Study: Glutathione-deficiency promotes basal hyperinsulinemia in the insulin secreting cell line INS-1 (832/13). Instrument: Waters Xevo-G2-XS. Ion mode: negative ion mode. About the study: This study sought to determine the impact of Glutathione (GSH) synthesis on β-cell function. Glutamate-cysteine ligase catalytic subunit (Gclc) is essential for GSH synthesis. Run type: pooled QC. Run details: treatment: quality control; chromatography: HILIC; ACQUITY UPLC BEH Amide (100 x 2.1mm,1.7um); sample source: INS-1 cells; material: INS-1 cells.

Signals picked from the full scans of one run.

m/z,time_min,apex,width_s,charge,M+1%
336.898,3.33,8.4e3,31,1,25
349.147,3.33,6.9e3,2,-,-
159.844,3.34,8.0e3,53,-,-
360.933,3.34,5.5e3,29,-,-
237.090,3.35,1.3e4,6,-,-
393.192,3.35,7.5e3,3,-,-
180.050,3.35,7.0e3,6,-,-
277.104,3.35,1.3e4,6,-,-
314.101,3.35,7.1e3,10,-,-
393.196,3.35,6.9e3,2,-,-
217.061,3.35,5.4e3,5,-,-
448.520,3.36,3.2e4,2,-,-
229.153,3.36,1.6e4,2,1,14
261.054,3.36,9.5e3,8,-,-
129.891,3.36,7.8e3,17,-,-
161.841,3.36,7.6e3,54,-,-
448.690,3.36,6.5e3,2,-,-
229.156,3.36,1.7e4,3,1,13
238.186,3.36,1.3e4,3,-,-
553.122,3.36,7.0e3,4,1,30
239.188,3.37,6.9e4,2,-,-
135.030,3.37,7.4e3,5,-,-
293.149,3.37,2.2e4,3,1,18
218.091,3.37,1.3e4,2,-,-
745.364,3.37,5.6e3,2,1,36
130.888,3.38,9.6e4,16,1,8
128.890,3.38,7.8e4,16,-,-
154.946,3.38,1.4e4,15,-,-
189.052,3.38,5.7e3,10,-,-
274.879,3.38,5.5e3,8,-,-
365.162,3.38,3.2e4,2,1,20
308.200,3.38,2.9e4,3,-,-
307.196,3.38,2.1e4,3,-,-
235.143,3.38,1.7e4,3,1,15
306.193,3.38,6.8e3,3,-,-
453.185,3.38,5.6e3,2,-,-
260.069,3.39,1.6e4,4,-,-
359.170,3.39,1.6e4,2,-,-
416.189,3.39,1.4e4,2,1,24
276.103,3.39,1.2e4,6,-,-
350.185,3.39,7.8e3,2,-,-
178.017,3.39,6.4e3,2,-,-
329.256,3.39,5.7e3,2,-,-
201.070,3.40,8.1e4,2,-,-
287.143,3.40,5.9e4,2,-,-
124.989,3.40,4.7e4,2,-,-
153.997,3.40,2.4e4,2,-,-
297.076,3.40,2.2e4,2,-,-
158.027,3.40,1.5e4,2,-,-
106.979,3.40,1.4e4,2,-,-
226.039,3.40,1.2e4,1,-,-
488.089,3.40,1.1e4,2,-,-
227.066,3.40,1.0e4,3,-,-
278.162,3.40,1.0e4,2,-,-
79.956,3.40,1.0e4,2,-,-
257.145,3.40,9.6e3,2,-,-
202.070,3.40,7.9e3,2,-,-
208.027,3.40,7.0e3,2,-,-
313.236,3.40,6.8e3,3,-,-
313.116,3.40,6.1e3,3,-,-
250.089,3.40,6.0e3,2,-,-
124.005,3.40,5.7e3,2,-,-
225.172,3.40,6.1e4,2,-,-
309.100,3.40,5.1e4,2,1,14
224.168,3.40,2.8e4,3,-,-
343.211,3.40,2.0e4,3,1,21
284.042,3.40,1.9e4,3,-,-
300.038,3.40,1.9e4,1,-,-
252.088,3.40,7.7e3,3,-,-
180.033,3.40,7.0e3,1,-,-
236.023,3.40,6.9e3,2,-,-
456.210,3.40,6.8e3,2,-,-
339.060,3.40,6.5e3,2,-,-
459.262,3.40,5.5e3,5,-,-
137.985,3.41,1.5e4,2,-,-
329.090,3.41,1.4e4,3,1,26
210.016,3.41,6.9e4,2,-,-
259.921,3.41,2.5e4,3,-,-
222.990,3.41,2.2e4,3,-,-
256.119,3.41,9.8e3,3,-,-
252.940,3.41,7.1e3,3,-,-
257.924,3.42,3.4e4,3,-,-
276.930,3.42,3.0e4,4,1,16
312.907,3.42,2.8e4,5,-,-
330.918,3.42,2.1e4,4,1,24
300.967,3.42,1.7e4,33,-,-
260.919,3.42,1.6e4,3,-,-
214.913,3.42,1.5e4,5,1,17
314.905,3.42,1.2e4,5,-,-
275.933,3.42,6.5e3,6,-,-
311.911,3.42,6.3e3,5,-,-
194.048,3.43,1.4e4,3,1,13
172.956,3.43,1.3e4,14,-,-
293.180,3.43,1.2e4,3,-,-
597.301,3.43,6.0e3,3,-,-
371.103,3.43,4.0e4,10,-,-
337.131,3.43,3.2e4,3,1,16
275.090,3.43,1.6e4,2,-,-
253.071,3.43,1.1e4,3,-,-
442.140,3.43,1.1e4,26,-,-
400.101,3.43,1.0e4,11,1,27
540.177,3.43,8.3e3,21,1,33
250.980,3.43,7.0e3,3,-,-
292.178,3.43,6.9e3,3,-,-
313.907,3.43,6.7e3,5,-,-
196.994,3.43,6.1e3,3,-,-
243.134,3.44,8.3e3,5,-,-
407.278,3.45,6.3e4,3,1,22
221.128,3.45,9.1e3,4,-,-
223.039,3.45,2.9e4,3,-,-
469.139,3.45,1.7e4,11,1,26
373.101,3.45,1.4e4,12,-,-
210.930,3.45,9.7e3,4,-,-
249.054,3.46,3.6e4,3,-,-
208.933,3.46,2.3e4,4,-,-
300.066,3.46,7.6e3,4,-,-
372.106,3.46,7.5e3,10,-,-
219.045,3.46,2.2e4,3,-,-
182.011,3.46,6.2e3,3,-,-
164.837,3.47,1.3e4,30,-,-
162.041,3.47,2.0e4,8,-,-
348.054,3.47,1.3e4,5,1,17
345.254,3.47,7.7e3,4,-,-
232.922,3.48,2.4e4,12,-,-
286.910,3.48,7.0e3,4,1,16
468.368,3.48,7.2e3,3,1,29
236.057,3.48,5.7e3,2,-,-
258.052,3.49,8.1e3,9,-,-
227.066,3.49,7.2e3,9,-,-
229.119,3.49,5.6e3,4,-,-
295.105,3.50,1.1e4,3,1,16
300.040,3.50,8.4e3,2,-,-
119.035,3.50,6.1e3,19,-,-
155.910,3.50,2.5e4,8,1,13
222.076,3.50,2.0e4,3,-,-
276.978,3.51,8.0e3,4,-,-
118.040,3.51,5.5e3,10,-,-
221.058,3.51,1.1e4,2,-,-
261.054,3.51,8.9e3,9,-,-
164.071,3.52,6.7e4,3,1,9
329.164,3.52,1.4e4,4,-,-
293.179,3.52,8.7e3,3,-,-
328.162,3.52,6.0e3,3,-,-
330.168,3.52,1.9e4,4,-,-
407.278,3.53,3.8e4,4,1,23
325.193,3.53,6.4e3,3,-,-
250.148,3.54,7.5e4,3,-,-
207.161,3.54,3.6e4,3,-,-
206.158,3.54,1.8e4,3,-,-
249.145,3.54,1.0e4,4,-,-
182.928,3.54,1.0e4,5,1,15
197.127,3.54,8.0e3,3,1,14
252.442,3.54,7.5e3,2,-,-
253.155,3.54,7.0e3,3,-,-
597.182,3.54,3.5e4,5,1,28
555.348,3.54,9.3e3,5,1,33
147.030,3.57,3.0e4,18,-,-
223.039,3.57,2.6e4,3,-,-
134.893,3.57,8.1e3,16,-,-
187.040,3.59,9.5e4,2,1,7
186.044,3.59,2.2e4,2,-,-
270.972,3.59,7.0e3,3,-,-
132.010,3.59,1.5e4,3,1,6
270.976,3.59,8.0e3,3,-,-
89.023,3.59,7.6e3,3,-,-
248.973,3.60,1.2e4,2,-,-
201.024,3.65,6.2e3,15,-,-
212.223,3.65,2.1e4,52,-,-
248.973,3.66,1.2e4,10,-,-
568.267,3.66,9.3e3,3,1,30
267.063,3.67,3.4e4,3,-,-
189.033,3.67,1.3e4,3,-,-
155.045,3.67,1.2e4,3,-,-
207.112,3.67,8.1e3,4,-,-
619.289,3.68,6.5e3,3,1,33
258.922,3.69,5.6e3,4,-,-
524.297,3.69,1.9e4,4,1,24
248.970,3.70,1.2e4,3,-,-
195.810,3.70,6.8e3,26,-,-
269.108,3.70,6.7e3,3,-,-
522.281,3.71,6.4e3,4,1,31
197.807,3.72,8.9e3,26,-,-
309.100,3.73,6.1e3,2,1,16
321.065,3.74,1.5e4,3,1,13
549.201,3.74,2.4e4,2,1,22
263.399,3.74,1.3e4,2,-,-
348.084,3.74,9.3e3,2,1,16
142.049,3.75,2.4e4,3,1,7
174.075,3.75,1.3e4,3,1,9
531.155,3.76,2.0e4,2,1,25
189.039,3.76,1.4e4,3,-,-
167.082,3.76,9.4e3,3,1,10
201.069,3.77,2.6e4,3,1,12
436.104,3.77,8.9e3,3,1,20
513.107,3.77,8.9e3,2,1,20
431.227,3.77,8.4e3,4,-,-
158.027,3.77,7.2e3,3,-,-
303.018,3.77,9.8e3,3,-,-
130.086,3.79,1.6e4,7,1,7
619.288,3.81,6.7e4,3,1,27
262.091,3.81,3.9e4,3,-,-
214.071,3.81,1.9e4,49,-,-
235.039,3.81,1.8e4,3,-,-
599.320,3.82,4.7e4,3,1,24
248.973,3.82,1.2e4,26,-,-
597.304,3.84,2.5e4,3,1,30
236.133,3.85,2.3e4,3,-,-
237.138,3.86,4.6e4,3,-,-
227.103,3.86,1.3e4,3,1,13
258.056,3.86,7.0e3,4,-,-
237.134,3.87,4.5e4,3,-,-
215.081,3.88,1.4e4,4,1,13
167.013,3.88,1.1e4,3,1,6
526.287,3.88,6.6e3,6,1,31
619.287,3.90,4.9e4,2,1,29
571.288,3.90,1.9e4,3,-,-
255.821,3.90,9.5e3,8,-,-
219.845,3.91,8.1e3,8,-,-
599.321,3.91,3.4e4,3,1,26
160.840,3.91,1.8e4,28,-,-
162.839,3.91,1.6e4,48,-,-
201.024,3.91,1.2e4,8,1,23
257.819,3.91,8.7e3,4,-,-
221.841,3.91,6.5e3,8,-,-
597.304,3.93,2.0e4,3,1,29
255.232,3.95,8.4e3,51,-,-
236.079,3.96,1.1e4,5,-,-
445.169,3.96,6.8e3,5,-,-
94.979,3.96,5.5e3,22,-,-
236.076,3.97,1.3e4,2,-,-
192.051,3.97,5.7e3,4,-,-
391.205,3.97,5.6e3,2,1,27
253.051,3.98,7.4e3,4,-,-
391.209,3.98,6.4e3,3,1,23
431.228,3.98,6.2e3,5,1,27
571.288,3.98,3.0e4,2,1,23
351.131,3.98,2.1e4,3,-,-
172.097,3.98,1.5e4,4,-,-
173.101,3.99,3.5e4,4,-,-
103.054,3.99,1.7e4,3,1,10
246.074,3.99,1.1e4,4,1,15
283.029,3.99,8.5e3,10,-,-
352.129,3.99,5.6e3,3,1,25
256.060,3.99,3.1e4,4,1,10
121.028,3.99,9.8e3,3,1,13
442.140,3.99,7.1e3,9,1,29
325.184,3.99,6.2e3,15,1,25
398.106,4.00,1.3e4,14,1,25
465.300,4.00,9.7e3,5,-,-
569.271,4.00,9.2e3,3,1,28
237.090,4.00,5.7e3,4,-,-
261.041,4.00,1.2e4,5,-,-
656.399,4.00,1.0e4,3,1,36
267.063,4.00,7.7e3,9,-,-
373.100,4.00,7.0e3,10,1,24
540.177,4.00,6.2e3,9,1,32
464.300,4.01,5.3e4,3,1,27
371.103,4.01,1.8e4,10,-,-
390.141,4.01,1.0e4,3,-,-
267.067,4.01,8.0e3,4,-,-
116.049,4.02,5.2e4,4,1,7
203.342,4.02,2.6e4,3,-,-
142.065,4.02,2.5e4,3,1,12
159.092,4.02,1.1e4,4,1,13
429.153,4.02,9.0e3,3,1,33
298.139,4.02,9.6e3,4,1,21
342.166,4.03,2.3e4,5,-,-
469.141,4.03,8.2e3,10,-,-
367.104,4.05,5.7e4,7,1,11
366.107,4.05,1.2e4,8,-,-
317.148,4.07,1.1e4,5,1,21
305.145,4.08,7.4e3,4,-,-
258.922,4.08,1.0e4,4,-,-
179.055,4.08,9.8e3,10,-,-
343.172,4.08,9.4e3,6,1,27
130.350,4.09,7.4e4,4,-,-
283.163,4.09,5.1e4,4,1,11
136.107,4.09,4.5e4,4,-,-
215.033,4.09,4.4e4,7,1,7
130.843,4.09,3.0e4,3,-,-
349.127,4.09,2.2e4,4,1,13
476.260,4.09,1.8e4,4,1,24
282.082,4.09,1.4e4,2,-,-
135.103,4.09,1.2e4,4,-,-
414.244,4.09,9.4e3,3,1,34
160.841,4.09,1.2e4,8,1,15
251.071,4.11,6.4e4,4,-,-
328.213,4.11,8.0e3,3,-,-
311.181,4.12,8.6e3,5,-,-
210.154,4.12,6.6e3,3,-,-
431.228,4.15,1.3e4,3,1,23
413.201,4.20,2.1e4,4,1,27
128.034,4.20,1.7e4,3,1,7
369.176,4.20,7.5e3,5,1,18
150.056,4.20,5.6e3,2,1,14
195.134,4.21,9.6e3,3,-,-
225.055,4.21,8.6e3,2,-,-
283.029,4.21,5.6e3,3,-,-
165.032,4.22,6.4e4,3,1,5
196.061,4.22,5.5e3,3,-,-
225.144,4.22,9.2e3,2,-,-
295.106,4.23,9.0e3,5,1,15
153.065,4.23,2.9e4,2,-,-
226.150,4.23,2.3e4,3,-,-
289.131,4.23,5.8e3,2,-,-
237.052,4.24,1.7e4,2,-,-
343.171,4.24,7.8e3,3,1,33
272.099,4.25,7.5e3,5,1,25
329.157,4.25,6.6e3,2,-,-
130.350,4.25,7.3e4,4,-,-
333.122,4.25,3.8e4,2,1,15
130.843,4.25,2.9e4,3,-,-
136.107,4.25,2.4e4,4,-,-
414.246,4.25,1.6e4,3,1,32
204.020,4.25,1.5e4,3,1,8
135.103,4.25,7.9e3,3,-,-
583.296,4.25,5.4e3,2,1,36
198.074,4.26,1.3e4,3,-,-
299.453,4.26,7.0e4,3,1,12
621.267,4.26,8.7e3,3,1,29
305.157,4.27,2.6e4,3,1,10
621.260,4.27,9.0e3,3,1,28
304.155,4.27,6.4e3,3,-,-
550.191,4.27,5.6e3,3,1,25
552.150,4.27,9.3e4,2,1,17
735.217,4.27,4.9e4,2,1,26
468.188,4.27,4.8e4,2,1,16
806.292,4.27,4.6e4,2,1,32
721.200,4.27,3.5e4,2,1,23
904.268,4.27,1.7e4,2,1,32
819.178,4.27,1.3e4,2,1,27
975.346,4.27,1.2e4,2,1,45
890.255,4.27,1.2e4,2,1,36
636.111,4.27,1.1e4,2,1,31
383.098,4.27,9.0e3,3,1,19
1073.324,4.27,6.3e3,2,-,-
988.226,4.27,6.2e3,3,-,-
481.076,4.28,4.7e4,2,1,15
664.142,4.28,3.7e4,2,1,20
650.129,4.28,3.0e4,2,1,23
397.114,4.28,1.6e4,3,1,15
467.059,4.28,1.4e4,2,1,22
833.193,4.28,1.2e4,2,-,-
1002.248,4.28,5.8e3,2,1,34
917.155,4.28,5.5e3,2,-,-
495.089,4.29,7.4e4,3,1,15
579.052,4.29,2.9e4,3,1,18
565.036,4.29,1.0e4,2,1,27
762.123,4.29,9.9e3,2,1,26
748.102,4.29,8.7e3,2,1,30
281.106,4.29,6.4e3,6,-,-
593.070,4.29,3.7e4,3,1,18
395.986,4.29,1.3e4,3,-,-
677.031,4.29,1.0e4,3,1,24
410.002,4.30,5.8e4,4,-,-
312.026,4.30,1.3e4,4,1,10
493.964,4.30,1.3e4,3,-,-
411.999,4.30,1.2e4,4,1,12
691.046,4.30,1.1e4,3,1,21
775.008,4.30,6.9e3,3,-,-
591.940,4.30,6.8e3,5,-,-
789.025,4.30,5.7e3,3,-,-
757.889,4.30,5.9e3,4,1,25
841.848,4.30,5.5e3,4,-,-
939.826,4.31,8.2e3,4,-,-
507.979,4.31,4.5e4,4,-,-
326.041,4.31,3.7e4,5,1,10
509.977,4.31,1.2e4,5,-,-
689.918,4.31,6.9e3,4,-,-
411.005,4.31,5.8e3,5,-,-
521.994,4.32,7.8e4,5,1,13
605.956,4.32,1.9e4,4,1,17
387.153,4.32,1.5e4,3,1,16
703.935,4.32,1.5e4,4,1,18
801.912,4.32,6.5e3,6,1,25
953.842,4.33,6.8e3,4,1,29
316.080,4.34,3.5e4,4,1,12
619.971,4.34,2.8e4,5,1,16
717.950,4.34,2.2e4,5,1,20
756.758,4.34,1.2e4,8,1,12
302.064,4.34,9.3e3,3,-,-
815.926,4.34,8.6e3,6,1,25
414.056,4.34,7.6e3,4,-,-
840.721,4.34,6.4e3,9,-,-
512.033,4.34,6.4e3,4,-,-
672.796,4.34,2.5e4,8,1,12
128.958,4.34,1.1e4,8,-,-
658.781,4.34,8.9e3,9,-,-
310.897,4.34,5.6e3,4,-,-
408.873,4.34,5.6e3,6,-,-
854.736,4.35,2.1e4,8,1,14
858.731,4.35,6.0e3,8,-,-
590.837,4.35,9.0e3,8,-,-
574.818,4.35,6.0e3,9,-,-
330.899,4.36,5.8e3,8,-,-
952.715,4.36,1.5e4,7,-,-
328.899,4.36,1.2e4,8,-,-
954.714,4.36,1.1e4,7,1,18
426.877,4.36,9.1e3,7,-,-
324.914,4.37,7.6e4,6,1,5
